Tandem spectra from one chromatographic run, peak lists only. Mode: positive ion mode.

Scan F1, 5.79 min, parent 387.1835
128.0625  5
129.0729  5
148.1179  4
159.0033  4
175.0107  100
176.0136  9
193.0204  10
227.0408  12
231.0716  7
241.7982  5
270.8743  5
275.0626  13
276.0651  4
299.8934  5
331.1225  31
332.1213  5
332.8611  6
370.8799  7

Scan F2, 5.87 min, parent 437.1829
64.9380  6
145.1553  7
237.0953  6
248.0832  7
258.9165  6
284.1740  9
320.8631  6
327.8664  7
330.3273  7
332.8445  7
342.8338  10
347.9669  6
351.8550  6
353.8128  7
368.8725  11
372.8361  6
375.9188  7
437.1804  100

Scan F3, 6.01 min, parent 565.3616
272.1916  14
292.1575  7
293.1671  4
294.1750  100
295.1780  23
296.1903  5
298.2102  4
312.1849  5
426.8407  3

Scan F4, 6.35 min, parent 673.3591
147.1126  5
315.0936  19
381.2518  20
410.3599  5
441.1693  5
452.2972  6
473.2669  5
483.1447  5
503.2326  9
504.2406  6
504.9706  6
506.2587  5
515.1723  5
527.3041  10
540.2557  5
603.4013  5
642.8697  5
673.3611  100

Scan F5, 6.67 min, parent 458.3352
61.9768  12
99.8572  8
144.0694  8
158.1142  8
230.1313  60
246.0229  8
263.7234  8
286.1919  93
287.1920  31
342.2559  100
343.2567  17
344.2554  8
346.2114  8
369.0053  8
374.8552  8
383.8077  8
410.8423  8
458.3347  11

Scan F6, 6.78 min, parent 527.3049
186.0897  13
187.0544  19
211.0837  11
211.1237  54
242.1426  12
250.3125  11
306.9718  11
315.1853  13
344.3403  13
348.8319  12
357.1783  90
358.1809  19
360.1489  11
381.2494  64
389.1852  12
401.1526  19
411.4889  12
527.3050  100

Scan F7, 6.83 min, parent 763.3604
324.1207  10
333.1313  10
385.1960  18
396.7469  10
401.1559  100
402.1552  38
404.1503  10
416.9986  11
419.1691  33
420.1776  10
488.2516  10
501.0137  11
513.7512  9
518.2649  11
636.9174  10
684.8474  11
692.3535  14
763.3643  25

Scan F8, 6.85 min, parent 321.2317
102.9436  35
114.1490  36
159.0596  60
160.0735  67
161.0060  39
171.9528  47
175.1470  37
181.9641  42
184.0711  100
185.0763  59
198.0853  83
199.1002  55
218.8837  42
224.0995  84
227.9811  42
236.9881  39
242.9036  38
294.0901  38

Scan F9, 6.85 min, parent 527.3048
169.0414  13
189.7817  7
211.1252  50
293.1665  7
315.1418  6
315.1802  10
333.3855  6
356.3652  7
357.1776  76
358.1788  14
367.8294  6
381.2507  52
382.2563  20
385.1767  9
397.4089  7
428.8279  6
483.1622  7
527.3034  100

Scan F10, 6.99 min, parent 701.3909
211.0913  5
295.1622  5
315.0920  7
320.1652  4
370.8569  5
387.4324  5
409.2786  21
410.2874  4
417.1527  4
421.2621  6
428.8485  5
503.2285  8
504.2322  8
544.7263  5
555.3359  8
605.3279  5
699.3724  7
701.3899  100

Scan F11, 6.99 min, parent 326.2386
89.0855  8
141.8766  10
159.0639  12
160.0724  8
172.0712  32
173.0798  14
177.0315  8
196.0834  12
214.1162  8
228.1283  10
254.1448  8
257.1305  16
265.9213  8
275.1390  8
279.8784  8
292.8820  8
321.2444  9
326.2365  100

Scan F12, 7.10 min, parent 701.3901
190.1463  4
196.9478  4
229.1539  4
239.0841  4
315.0901  6
362.8301  4
409.2794  18
410.2755  9
503.2382  6
504.2445  5
512.7733  4
532.2687  4
550.9088  5
555.3276  8
556.3438  9
634.7106  5
699.3867  5
701.3912  100

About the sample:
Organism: Pseudomonas aeruginosa
Mass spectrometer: maXis
Extract: crude extract
Method: maXis
Strain: clinical isolate
Title: Pseudomonas aeruginosa clinic isolates crude extraction Dataset
Accession: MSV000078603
